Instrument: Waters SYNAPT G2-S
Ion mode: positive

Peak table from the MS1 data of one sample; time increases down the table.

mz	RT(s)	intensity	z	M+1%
711.036	1362	4.6e2	-	-
258.271	1362	4.3e2	-	-
713.035	1362	5.1e2	-	-
92.999	1362	3.8e2	-	-
503.024	1362	3.7e2	-	-
1194.040	1364	3.6e2	-	-
607.033	1364	6.6e2	-	-
731.966	1364	3.6e2	-	-
1132.254	1364	5.0e2	-	-
391.040	1365	5.9e2	-	-
521.960	1365	6.5e2	-	-
910.222	1365	6.2e2	-	-
909.200	1365	3.7e2	-	-
550.605	1365	6.2e2	-	-
1025.244	1365	5.7e2	-	-
466.965	1365	5.7e2	-	-
253.025	1365	4.1e2	-	-
574.962	1365	3.9e2	-	-
715.032	1366	3.8e2	-	-
1173.287	1366	5.1e2	-	-
1133.262	1366	3.8e2	-	-
1170.298	1367	6.2e2	-	-
1170.274	1369	5.2e2	-	-
614.158	1370	4.2e2	-	-
236.057	1371	7.4e2	-	-
1058.257	1371	3.8e2	-	-
442.039	1371	5.1e2	-	-
503.087	1374	3.7e2	-	-
521.964	1375	4.6e2	-	-
836.208	1375	3.8e2	-	-
876.208	1375	3.8e2	-	-
261.053	1375	8.4e2	-	-
1096.256	1375	7.7e2	-	-
983.217	1375	6.2e2	-	-
503.029	1376	6.6e2	-	-
336.087	1376	5.5e2	-	-
495.041	1376	4.2e2	-	-
306.296	1376	3.8e2	-	-
442.155	1376	3.8e2	-	-
763.180	1378	4.8e2	-	-
349.100	1379	3.8e2	-	-
614.145	1379	6.0e2	-	-
1099.269	1379	6.0e2	-	-
415.021	1379	3.8e2	-	-
450.030	1380	4.2e2	-	-
253.024	1380	4.1e2	-	-
1128.277	1381	3.6e2	-	-
607.036	1382	3.9e2	-	-
1024.262	1384	8.6e2	-	-
952.234	1384	6.4e2	1	18
340.032	1384	5.2e2	-	-
1025.252	1385	7.9e2	-	-
338.038	1385	5.4e2	-	-
550.606	1385	5.9e2	-	-
487.490	1385	5.5e2	1	32
877.231	1385	4.1e2	-	-
1131.244	1385	3.8e2	-	-
141.034	1386	4.7e2	-	-
689.175	1386	3.6e2	-	-
1196.035	1387	4.3e2	-	-
877.221	1387	7.1e2	-	-
1026.254	1388	3.7e2	-	-
1129.276	1388	6.7e2	-	-
236.988	1388	3.8e2	-	-
355.057	1389	5.2e2	-	-
1198.031	1389	3.6e2	-	-
751.197	1389	5.5e2	-	-
519.959	1390	6.3e2	-	-
985.233	1390	4.6e2	-	-
521.960	1391	5.6e2	-	-
402.395	1391	4.1e2	-	-
285.325	1391	3.8e2	-	-
984.221	1392	5.1e2	-	-
689.167	1392	4.4e2	-	-
464.969	1392	4.4e2	-	-
762.193	1392	4.2e2	-	-
393.034	1392	5.5e2	-	-
104.999	1392	4.2e2	-	-
252.029	1394	3.8e2	-	-
751.197	1397	3.7e2	-	-
836.200	1397	7.8e2	-	-
237.055	1399	4.6e2	-	-
468.962	1399	4.1e2	-	-
614.162	1399	4.0e2	-	-
1025.244	1400	5.8e2	-	-
1169.271	1400	4.8e2	-	-
447.115	1400	3.9e2	-	-
241.266	1401	3.6e2	-	-
503.030	1401	6.2e2	-	-
1173.292	1401	5.1e2	-	-
393.037	1401	4.9e2	-	-
252.030	1401	3.6e2	-	-
281.041	1401	5.3e2	-	-
1129.249	1401	4.9e2	-	-
519.964	1402	7.4e2	-	-
1099.268	1402	7.8e2	-	-
951.246	1402	6.6e2	-	-
1058.242	1402	6.4e2	-	-
141.033	1402	4.7e2	-	-
689.167	1403	4.0e2	-	-
